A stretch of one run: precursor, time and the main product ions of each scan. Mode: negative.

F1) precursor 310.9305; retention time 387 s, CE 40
68.995 5
118.965 9
143.107 11
146.960 58
174.955 100
178.992 6
194.986 4
202.992 13
204.989 8
209.154 14
216.989 8
219.171 10
222.999 11
230.986 9
233.116 4
240.988 12
242.175 6
242.943 8
242.987 4
243.100 48
244.984 7
250.994 25
264.158 10
267.113 5
271.003 21
290.983 63

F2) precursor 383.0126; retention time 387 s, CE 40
68.995 10
92.995 9
110.974 13
116.995 14
178.992 15
190.992 18
209.154 13
210.999 11
214.993 13
216.989 13
218.987 12
226.992 20
228.989 32
234.999 11
238.992 23
244.984 10
246.999 11
252.988 19
254.988 12
256.983 32
259.000 17
262.991 20
266.984 34
274.992 19
276.988 19
278.987 20
282.999 22
294.983 18
298.993 12
302.984 100
314.984 39
316.983 10
322.992 76
339.112 27
342.981 67
362.993 58

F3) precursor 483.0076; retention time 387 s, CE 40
68.995 12
78.958 32
92.994 12
171.102 18
196.038 12
202.993 15
216.989 16
238.991 17
240.990 27
252.989 33
258.999 33
268.986 22
271.001 15
272.997 12
279.008 26
285.207 100
286.211 15
287.223 17
288.991 21
290.985 63
299.011 26
318.981 53
319.018 25
326.986 17
334.995 12
338.982 41
339.028 14
354.983 12
358.989 37
374.987 14
378.998 30
402.992 33
418.957 15
422.993 16
442.998 24
463.001 32

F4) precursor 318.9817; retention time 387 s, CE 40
68.995 8
92.994 13
108.990 5
112.985 5
116.994 34
132.990 5
154.992 13
164.995 5
166.992 15
170.986 7
182.987 16
190.992 12
194.987 6
202.993 18
204.989 36
210.999 8
214.993 9
218.986 9
220.984 5
222.998 5
228.988 11
230.984 11
232.983 43
238.992 23
240.990 6
248.996 7
250.992 15
252.990 7
254.985 24
259.001 24
268.985 5
270.982 17
278.983 100
290.986 22
298.994 64
318.986 93

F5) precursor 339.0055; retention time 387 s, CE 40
68.994 6
92.994 18
96.959 20
102.948 6
103.919 7
108.989 6
116.994 16
130.888 7
142.992 7
154.991 9
170.987 6
174.878 9
182.987 7
202.992 18
204.988 17
214.993 7
218.867 9
218.988 6
222.999 8
228.989 16
230.986 16
232.983 21
236.878 6
238.991 18
240.989 8
248.996 13
250.993 28
252.987 13
254.984 24
259.002 15
268.985 8
270.999 10
278.984 100
290.984 47
298.992 73
318.985 60

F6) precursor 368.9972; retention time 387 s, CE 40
68.994 9
92.994 8
116.995 7
154.992 6
164.927 11
166.992 6
170.987 6
178.991 15
185.001 6
202.992 8
204.988 6
205.007 7
214.993 7
216.988 25
221.003 7
233.116 7
238.992 7
240.988 22
244.984 14
252.988 23
254.985 6
264.989 25
268.980 17
272.997 7
278.984 13
280.981 19
282.981 9
284.997 8
288.988 38
300.987 19
302.985 6
308.993 25
328.981 97
340.984 8
348.987 72
368.992 100

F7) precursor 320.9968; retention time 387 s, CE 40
116.927 9
209.154 100
210.157 5
216.988 5
240.988 10
252.988 10
253.144 30
254.986 9
260.997 5
277.142 8
280.984 8
281.006 4
300.987 13
320.995 14

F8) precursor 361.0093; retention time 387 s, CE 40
68.994 23
92.995 7
112.984 14
140.995 9
146.987 11
178.993 9
192.990 10
194.987 9
204.989 10
212.995 8
214.993 18
216.990 12
219.783 24
222.999 7
228.989 15
233.002 12
240.990 9
244.983 7
250.993 11
252.988 77
254.987 15
256.982 9
264.989 18
266.988 8
270.941 8
272.997 36
276.989 9
280.981 52
290.984 33
292.985 17
294.981 10
300.989 97
312.991 13
320.997 72
340.980 100
344.959 24

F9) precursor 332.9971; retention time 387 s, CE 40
61.987 9
68.995 9
92.994 11
112.984 16
116.995 19
128.995 11
140.995 19
156.990 9
161.001 10
166.992 10
176.996 16
178.991 47
182.987 11
185.002 9
194.986 12
197.002 22
198.998 12
202.992 11
206.987 19
209.001 9
216.989 65
224.997 15
226.993 25
228.988 42
233.002 10
244.981 50
247.000 11
248.995 18
252.988 91
264.988 89
266.985 73
272.999 76
284.997 30
292.988 97
304.984 14
312.994 100

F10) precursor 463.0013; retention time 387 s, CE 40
295.264 100

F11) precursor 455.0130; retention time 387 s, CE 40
68.994 7
78.958 8
92.994 8
112.984 8
128.994 5
178.992 6
202.991 6
214.991 7
222.999 6
238.993 6
240.988 21
252.990 7
258.998 8
262.996 5
266.987 11
268.984 7
276.989 7
286.994 10
287.223 40
288.990 11
290.985 100
302.986 5
304.983 9
306.985 7
310.992 56
314.989 7
326.987 18
328.983 8
330.999 49
346.994 8
351.004 20
354.977 20
374.984 28
394.986 24
414.992 20
435.006 24

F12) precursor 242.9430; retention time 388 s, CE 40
92.995 7
118.965 19
128.994 4
146.960 80
174.955 100
181.159 8
194.987 8
202.992 12
222.978 5
223.001 14
225.149 12

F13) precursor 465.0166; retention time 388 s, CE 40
78.958 4
267.233 8
295.264 26
296.267 100
297.270 10

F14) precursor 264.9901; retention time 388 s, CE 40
68.994 2
112.985 4
116.994 4
128.995 5
166.991 3
176.995 5
178.992 25
185.000 2
194.987 4
197.002 4
204.989 4
205.007 2
214.991 4
216.989 49
224.996 6
244.982 49
264.989 100

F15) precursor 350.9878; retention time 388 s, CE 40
68.994 5
92.994 10
116.994 7
128.995 5
140.995 5
154.991 5
166.992 12
178.992 13
194.987 8
202.993 8
204.989 5
206.986 5
214.993 18
216.989 27
226.993 11
234.999 11
240.988 17
242.987 9
244.983 16
247.001 13
250.993 15
252.990 5
254.985 6
262.991 15
264.989 13
266.984 16
271.000 16
282.980 11
283.097 7
286.991 6
290.985 100
302.984 25
305.072 5
310.992 45
330.990 44
350.988 96

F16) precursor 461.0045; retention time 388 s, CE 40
68.994 15
92.995 12
108.989 10
116.928 15
128.996 11
190.992 10
218.162 100
222.999 11
228.987 14
236.997 11
240.989 25
252.990 13
264.988 16
268.985 25
272.995 12
276.986 17
288.989 18
290.986 12
292.983 14
296.995 11
302.985 19
304.983 10
308.996 10
312.991 21
314.989 32
316.990 14
332.997 19
340.988 27
352.986 30
354.996 12
360.995 32
380.985 31
400.989 33
420.996 33
440.988 42

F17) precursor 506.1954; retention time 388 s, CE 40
71.886 6
78.958 16
99.924 5
100.932 21
115.919 100
130.943 50
152.995 18
220.987 7
241.181 13
253.217 13
267.234 12
268.236 11
291.990 9
311.972 7
341.987 12
438.227 14
466.989 6
476.693 7
497.378 6

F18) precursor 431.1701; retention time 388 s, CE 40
78.958 62
140.995 23
190.992 23
202.993 29
214.993 24
216.988 22
222.999 27
226.967 21
226.993 42
228.989 28
240.989 48
244.982 22
246.999 57
252.989 27
262.992 23
264.990 39
266.985 28
276.990 23
278.986 43
283.001 24
290.987 30
300.991 23
302.984 72
306.977 54
307.018 22
310.995 25
314.988 44
326.989 37
330.985 44
340.982 21
342.984 38
346.993 21
350.984 94
370.993 81
390.980 89
410.989 100

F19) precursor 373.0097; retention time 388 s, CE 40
92.994 5
101.060 12
124.075 5
154.991 5
178.992 9
204.988 6
208.976 7
216.989 14
218.913 15
225.005 6
226.991 6
228.989 29
232.109 100
240.988 6
242.986 7
244.981 4
248.995 23
264.989 26
266.986 26
269.004 14
272.176 5
284.996 8
289.007 6
289.180 20
290.187 39
292.982 25
302.987 8
304.914 5
304.980 11
312.990 27
316.166 20
318.181 5
332.993 21
352.982 35
357.013 10
358.212 12

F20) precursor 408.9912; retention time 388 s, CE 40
68.995 10
92.995 8
152.995 11
205.086 11
214.993 13
216.989 15
222.831 14
229.085 17
238.993 10
240.990 11
252.988 32
254.984 12
260.997 9
261.074 9
262.993 9
264.990 15
273.076 21
278.986 11
280.980 24
288.988 22
290.988 13
292.985 9
300.988 28
302.985 33
304.982 92
308.976 9
318.981 13
320.998 13
324.988 30
328.981 42
340.982 28
341.059 28
348.990 30
368.982 39
388.991 41
408.996 100

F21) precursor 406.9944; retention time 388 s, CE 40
68.994 12
78.958 15
92.995 22
115.919 9
142.992 9
152.995 21
166.992 10
170.986 9
174.878 9
180.988 11
204.989 9
216.989 9
238.992 11
240.988 18
250.993 11
252.989 18
254.985 14
258.999 11
266.986 9
268.985 11
276.989 11
278.988 12
280.983 12
290.984 23
298.994 14
300.991 10
302.987 16
306.984 10
316.980 10
318.978 24
326.984 57
338.987 13
346.988 44
366.978 60
386.986 48
406.996 100

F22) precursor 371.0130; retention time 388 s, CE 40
68.994 15
92.995 25
116.995 23
142.992 14
154.991 11
166.992 12
170.987 12
176.995 11
178.992 21
194.987 17
214.992 38
216.988 60
226.993 14
232.983 12
234.999 19
235.926 14
240.990 20
242.987 26
244.983 32
246.999 14
250.993 28
252.990 16
262.993 39
264.989 41
266.984 72
270.999 25
283.002 17
286.992 36
290.984 90
300.991 11
302.985 82
304.983 17
310.993 42
322.993 11
330.987 80
350.984 100

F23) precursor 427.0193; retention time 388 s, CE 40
112.984 25
190.100 15
190.993 18
210.999 15
214.992 14
218.987 14
228.988 13
234.999 16
238.993 19
240.989 19
247.171 15
248.098 20
249.100 21
252.989 27
262.994 26
266.986 15
268.983 14
276.991 21
280.982 16
283.000 26
288.988 14
290.981 47
291.161 31
298.994 21
300.990 16
302.984 14
318.984 34
326.984 65
338.990 23
340.983 25
342.966 28
346.988 44
358.993 100
366.988 59
386.992 64
407.003 60

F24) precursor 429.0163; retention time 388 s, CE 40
68.995 19
78.958 55
108.990 18
112.984 19
116.994 26
194.987 21
216.988 20
224.804 23
228.989 25
233.003 17
240.988 24
245.005 18
252.987 63
256.983 26
260.999 27
264.985 56
266.986 23
272.996 19
276.991 19
280.984 41
290.987 40
292.984 26
300.987 60
302.985 87
304.991 19
308.983 25
312.991 21
318.982 24
320.995 39
328.983 59
340.980 74
348.990 59
360.993 43
368.978 100
388.983 92
408.995 95

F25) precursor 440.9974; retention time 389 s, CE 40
68.994 13
78.958 14
116.995 19
146.960 13
152.995 20
174.954 17
216.989 14
219.231 51
226.993 14
228.989 14
240.989 18
243.196 25
248.997 16
264.989 38
266.985 70
268.984 16
276.988 11
290.986 12
292.985 25
300.989 15
302.985 14
304.915 21
312.992 27
314.984 35
316.981 100
320.990 13
332.997 14
336.990 57
340.990 33
352.987 28
357.001 21
360.994 22
380.979 39
400.985 57
420.996 40
440.998 82

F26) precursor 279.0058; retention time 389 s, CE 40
68.995 6
75.007 4
79.956 5
92.994 17
96.959 21
116.994 20
130.991 6
140.995 9
142.992 6
152.995 6
166.992 4
190.992 47
192.989 11
202.992 7
210.998 28
211.018 4
211.133 10
218.987 50
228.989 9
230.985 7
231.007 25
233.115 7
238.993 100
250.994 5
251.023 5
259.000 84
261.149 4
279.010 97

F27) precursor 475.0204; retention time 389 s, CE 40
68.995 53
92.995 22
108.989 20
112.984 38
116.927 28
120.115 21
200.995 20
202.991 26
214.993 25
216.988 31
250.991 32
252.989 41
262.994 34
270.998 37
276.991 26
278.986 22
283.001 21
288.990 43
290.985 50
302.986 36
311.000 21
324.990 26
326.988 82
328.983 33
346.991 27
350.987 32
354.980 48
364.982 29
366.985 28
374.988 86
390.995 22
394.996 77
414.989 92
434.999 67
454.996 100
468.009 20

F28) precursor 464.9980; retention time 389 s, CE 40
78.958 5
267.232 8
295.264 26
296.268 100
297.271 9
465.002 5

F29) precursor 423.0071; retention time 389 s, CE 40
78.958 11
92.994 10
116.995 7
152.995 13
190.991 7
219.996 20
226.992 6
228.989 14
238.991 7
247.000 10
248.995 11
253.218 8
254.222 11
254.985 7
255.232 26
256.982 7
264.990 9
266.985 16
274.995 12
276.990 12
278.986 100
292.986 11
296.996 11
298.992 69
302.989 11
314.984 32
316.986 11
318.999 39
322.988 10
334.990 7
339.005 14
342.979 31
362.985 39
376.249 20
382.992 34
402.986 30

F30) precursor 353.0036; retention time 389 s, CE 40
92.995 10
96.959 31
102.948 31
116.995 16
128.996 11
140.995 11
146.938 18
148.956 16
174.878 10
178.993 18
190.928 10
197.002 10
204.990 19
206.986 10
214.993 14
216.988 42
217.010 10
218.868 14
219.762 14
224.996 11
226.993 14
228.989 44
244.983 17
246.999 13
248.995 23
252.990 17
264.988 75
266.986 100
269.005 13
272.998 18
284.996 19
292.980 55
302.986 11
304.984 13
312.988 66
332.984 84

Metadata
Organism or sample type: Edwardsiella tarda
Mass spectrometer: Agilent 6470A
This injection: medium: M9 minimal medium; time: 5 h; material: Bacterial cells; strain: ATCC 15947; treatment: exogenous L-arginine; chromatography: Normal phase; Agilent ZORBAX Eclipse Plus C18 (100 x 2.1 mm, 3.5 µm)
Study: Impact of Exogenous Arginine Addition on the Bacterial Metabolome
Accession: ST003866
